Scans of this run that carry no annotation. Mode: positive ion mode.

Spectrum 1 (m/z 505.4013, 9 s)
m/z|Intensität
59.061|100
77.027|2
80.949|4
97.029|2
102.128|11
164.920|3
237.039|2
458.655|2

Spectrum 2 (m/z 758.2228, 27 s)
m/z|Intensität
73.048|30
91.058|58
149.045|10
167.056|29
225.043|25
239.095|25
281.050|13
283.031|11
299.062|100
344.978|8
359.029|31
415.042|8
429.092|8
503.105|22

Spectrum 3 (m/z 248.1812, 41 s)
m/z|Intensität
61.070|1
80.949|2
126.128|19
127.125|15
128.135|21
129.132|26
130.063|2
130.142|33
131.138|30
132.070|1
134.076|1
148.074|1
230.170|1
248.181|100

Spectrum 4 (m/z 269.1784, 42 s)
m/z|Intensität
80.949|24
82.946|15
85.011|1
87.027|2
92.017|1
100.076|1
115.022|9
143.017|1
160.043|3
164.930|4
208.873|2
252.036|1
269.179|100

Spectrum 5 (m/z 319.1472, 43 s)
m/z|Intensität
80.949|22
82.946|28
90.977|2
135.003|8
136.048|2
142.949|1
144.064|3
150.933|1
154.969|3
164.930|24
210.870|3
259.116|5
261.131|7
319.145|100

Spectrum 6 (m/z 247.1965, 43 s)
m/z|Intensität
80.948|100
126.128|10
127.125|2
128.135|9
129.131|4
130.141|11
131.138|4
206.876|3
247.197|15

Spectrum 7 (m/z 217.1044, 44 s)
m/z|Intensität
59.061|14
80.949|13
90.977|2
217.105|100

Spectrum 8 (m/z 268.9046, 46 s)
m/z|Intensität
80.949|100
82.946|56
87.027|3
92.017|2
115.022|20
143.017|3
160.043|8
164.930|4
208.873|8
227.100|3

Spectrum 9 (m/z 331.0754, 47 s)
m/z|Intensität
147.053|100
148.057|19
162.077|14
163.080|3
164.930|2
288.981|40
289.985|8
331.076|85

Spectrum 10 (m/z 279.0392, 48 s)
m/z|Intensität
57.071|5
59.061|2
80.949|5
82.946|11
149.024|100
150.027|2
164.930|4
279.040|13

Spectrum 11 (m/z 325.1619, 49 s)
m/z|Intensität
59.061|100
60.057|25
80.949|7
142.949|2
181.084|2
183.063|2
193.084|9
251.126|4
284.180|2
325.162|19

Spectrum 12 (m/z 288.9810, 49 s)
m/z|Intensität
80.949|8
147.053|100
148.057|3
162.077|17
288.981|19

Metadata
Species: Homo sapiens
Material: plasma
Extract: chloroform/methanol (2:1)
Method: positive mode (ESI+)
Project: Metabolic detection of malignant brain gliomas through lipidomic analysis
